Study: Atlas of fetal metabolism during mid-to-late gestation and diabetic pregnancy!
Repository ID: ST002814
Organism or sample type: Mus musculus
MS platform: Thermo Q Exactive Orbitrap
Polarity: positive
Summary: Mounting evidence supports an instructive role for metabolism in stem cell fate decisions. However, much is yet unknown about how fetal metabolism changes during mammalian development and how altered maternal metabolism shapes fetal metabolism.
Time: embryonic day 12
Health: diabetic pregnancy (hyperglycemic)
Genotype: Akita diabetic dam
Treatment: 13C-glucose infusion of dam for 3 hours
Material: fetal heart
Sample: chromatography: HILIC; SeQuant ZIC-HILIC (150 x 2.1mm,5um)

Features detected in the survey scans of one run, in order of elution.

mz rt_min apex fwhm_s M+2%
252.0474 6.80 2.8e4 19 -
290.1705 6.80 2.0e4 16 -
174.0759 6.80 1.8e4 22 -
236.0728 6.85 1.7e5 19 -
444.1502 6.85 1.5e5 19 -
210.0970 6.85 1.5e5 26 -
176.0915 6.85 1.5e5 22 -
120.0701 6.85 1.4e5 19 72
120.0788 6.85 1.4e5 16 -
249.0367 6.85 1.2e5 16 -
120.0619 6.85 9.6e4 22 -
237.0762 6.85 9.5e4 13 -
142.0474 6.85 7.4e4 13 -
121.0627 6.85 7.1e4 19 -
330.1385 6.85 5.9e4 44 -
202.0682 6.85 5.8e4 22 -
120.0832 6.85 5.7e4 13 -
382.1994 6.85 5.5e4 45 -
231.1172 6.85 4.9e4 22 -
120.0600 6.85 4.9e4 19 -
120.0716 6.85 4.5e4 16 -
279.0471 6.85 4.4e4 13 -
378.0801 6.85 4.3e4 16 -
219.0264 6.85 3.9e4 19 -
274.1867 6.85 3.6e4 42 -
362.1010 6.85 3.3e4 22 -
129.1387 6.85 3.2e4 22 -
208.0887 6.85 3.0e4 26 -
345.1874 6.85 2.9e4 16 -
183.0967 6.85 2.7e4 35 -
226.0794 6.85 2.6e4 13 -
175.0599 6.85 2.3e4 13 -
735.2317 6.85 2.2e4 13 -
193.1333 6.85 2.1e4 32 -
502.2751 6.85 2.1e4 13 -
120.0511 6.91 1.9e5 22 -
212.1059 6.91 1.7e5 16 -
198.0970 6.91 1.4e5 42 -
401.2138 6.91 8.5e4 26 -
120.1004 6.91 8.3e4 26 -
186.1063 6.91 8.3e4 76 -
86.0605 6.91 6.6e4 83 -
346.1058 6.91 6.0e4 26 -
140.0340 6.91 5.7e4 29 -
231.0973 6.91 5.6e4 26 -
223.0918 6.91 5.3e4 16 -
212.1116 6.91 4.8e4 39 -
360.1491 6.91 4.4e4 13 -
294.1175 6.91 4.4e4 16 -
192.1592 6.91 4.4e4 45 -
228.1226 6.91 3.6e4 51 -
189.0867 6.91 3.5e4 32 -
120.0471 6.91 3.3e4 19 -
338.1813 6.91 2.6e4 16 -
163.9776 6.91 2.2e4 13 -
178.0709 6.91 1.7e4 26 -
495.1086 6.96 2.3e5 10 -
773.0756 6.96 2.0e5 13 -
523.0471 6.96 1.7e5 10 -
398.0324 6.96 1.5e5 13 -
364.1162 6.96 1.1e5 26 -
332.0904 6.96 1.0e5 35 -
212.1177 6.96 5.3e4 29 -
308.0901 6.96 4.7e4 39 -
120.0319 6.96 4.3e4 22 -
229.0848 6.96 3.6e4 22 -
233.1127 6.96 3.5e4 20 -
146.1651 6.96 3.2e4 35 -
280.0913 7.02 1.6e5 38 -
170.0574 7.02 1.6e5 25 -
311.1349 7.02 1.6e5 31 -
247.1396 7.02 1.3e5 19 -
212.1764 7.02 8.7e4 13 -
383.0858 7.02 7.8e4 23 -
196.0601 7.02 7.7e4 25 -
219.1336 7.02 7.5e4 16 -
314.1458 7.02 7.4e4 92 -
284.0798 7.02 7.2e4 19 -
250.1498 7.02 5.1e4 19 -
300.1284 7.02 2.4e4 16 -
190.0497 7.02 2.3e4 32 -
310.1316 7.07 1.9e5 31 -
258.0490 7.07 1.7e5 22 -
343.1526 7.07 1.5e5 19 -
336.0864 7.07 1.4e5 22 -
174.0871 7.07 1.2e5 31 -
312.1387 7.07 1.1e5 28 -
751.0928 7.07 9.7e4 13 -
876.1064 7.07 7.4e4 16 -
206.1020 7.07 2.9e4 42 -
126.0046 7.12 2.2e5 12 -
393.0769 7.12 2.1e5 15 -
518.0915 7.12 2.0e5 19 -
362.0827 7.12 2.0e5 22 -
258.0750 7.12 1.4e5 34 -
127.0189 7.12 1.4e5 22 -
469.1966 7.12 1.3e5 25 -
110.0074 7.12 8.3e4 19 -
126.0311 7.12 7.3e4 28 -
337.1090 7.12 5.0e4 16 -
151.0963 7.12 3.8e4 51 -
262.1027 7.17 1.9e5 15 -
90.0646 7.17 1.4e5 25 -
283.1092 7.17 1.2e5 18 -
258.4399 7.17 1.0e5 18 -
446.1582 7.17 1.0e5 28 -
86.0960 7.17 9.6e4 22 -
508.1380 7.17 8.2e4 18 -
90.0488 7.17 7.6e4 21 -
633.1524 7.17 7.1e4 18 -
257.0793 7.17 6.5e4 12 -
71.0728 7.17 6.5e4 18 -
590.1118 7.22 2.2e5 18 -
715.1262 7.22 1.6e5 15 -
515.2118 7.22 1.4e5 15 -
468.1080 7.22 1.4e5 18 -
98.9836 7.22 1.3e5 22 -
90.0656 7.22 1.3e5 18 -
840.1394 7.22 9.6e4 15 -
131.0815 7.22 8.1e4 22 -
151.0880 7.22 8.1e4 25 -
593.1219 7.22 4.9e4 12 -
71.0718 7.22 4.5e4 15 -
114.0551 7.22 2.8e4 25 -
147.0687 7.27 2.3e5 31 -
84.0447 7.27 2.2e5 15 -
126.0594 7.27 2.0e5 25 -
90.0460 7.27 1.7e5 18 -
258.0033 7.27 1.5e5 18 -
90.0779 7.27 1.0e5 28 -
125.9854 7.27 1.0e5 37 -
147.0502 7.27 9.7e4 19 -
173.0918 7.27 5.2e4 69 -
98.9821 7.27 4.7e4 25 -
914.1431 7.27 3.9e4 22 -
90.0582 7.32 1.1e5 21 -
90.0324 7.32 1.1e5 18 -
278.0993 7.32 8.0e4 31 -
91.0523 7.32 5.8e4 18 -
90.0606 7.32 4.7e4 18 -
130.0101 7.32 4.4e4 28 -
405.2079 7.32 4.4e4 19 -
272.0791 7.38 1.5e5 28 -
485.0701 7.38 1.5e5 19 -
126.0360 7.38 1.5e5 31 -
610.0842 7.38 1.1e5 16 -
92.0169 7.38 9.2e4 25 -
72.0557 7.38 8.0e4 25 -
87.0790 7.38 8.0e4 22 -
87.0557 7.38 4.5e4 25 -
276.1949 7.38 4.4e4 46 -
147.0298 7.43 1.9e5 22 -
129.0658 7.43 1.5e5 25 -
147.0666 7.43 1.4e5 28 -
522.1189 7.43 1.2e5 19 -
130.0335 7.43 1.1e5 25 -
130.0886 7.43 8.2e4 9 -
360.0553 7.43 5.0e4 13 -
598.0985 7.43 4.6e4 13 -
171.0762 7.48 1.9e5 28 -
789.1289 7.48 1.5e5 22 -
73.7901 7.48 9.5e4 12 -
217.1291 7.48 6.9e4 19 -
204.1227 7.48 6.3e4 21 -
542.0670 7.48 6.0e4 12 -
189.1229 7.48 4.8e4 22 -
116.0344 7.48 4.0e4 25 -
382.0374 7.48 3.4e4 12 -
101.0712 7.53 2.2e5 28 -
147.0890 7.53 1.8e5 22 -
147.0532 7.53 1.6e5 25 -
147.0864 7.53 1.5e5 31 -
268.1020 7.53 1.4e5 25 -
123.0554 7.53 1.3e5 34 -
559.1569 7.53 1.2e5 28 -
130.0655 7.53 8.5e4 25 -
136.0614 7.53 8.2e4 34 -
244.1117 7.53 7.6e4 31 -
91.2861 7.53 7.3e4 58 -
274.1222 7.53 7.0e4 25 -
367.1498 7.53 6.2e4 31 -
149.0880 7.53 4.9e4 21 -
156.0968 7.53 4.4e4 19 -
110.0403 7.53 4.0e4 12 -
221.0846 7.53 3.0e4 19 -
321.1141 7.59 1.7e5 22 -
238.0916 7.59 1.2e5 37 -
397.0936 7.59 8.7e4 15 -
434.1429 7.59 7.3e4 15 -
323.1444 7.59 6.6e4 22 -
360.1696 7.59 5.7e4 19 -
403.1138 7.59 5.3e4 12 -
319.1324 7.59 5.2e4 117 -
245.1129 7.59 5.1e4 19 -
269.1056 7.59 5.1e4 19 -
276.0837 7.59 4.6e4 24 -
156.0697 7.59 4.5e4 18 -
301.1331 7.59 4.0e4 22 -
239.0952 7.59 3.9e4 18 -
420.1272 7.59 2.7e4 12 -
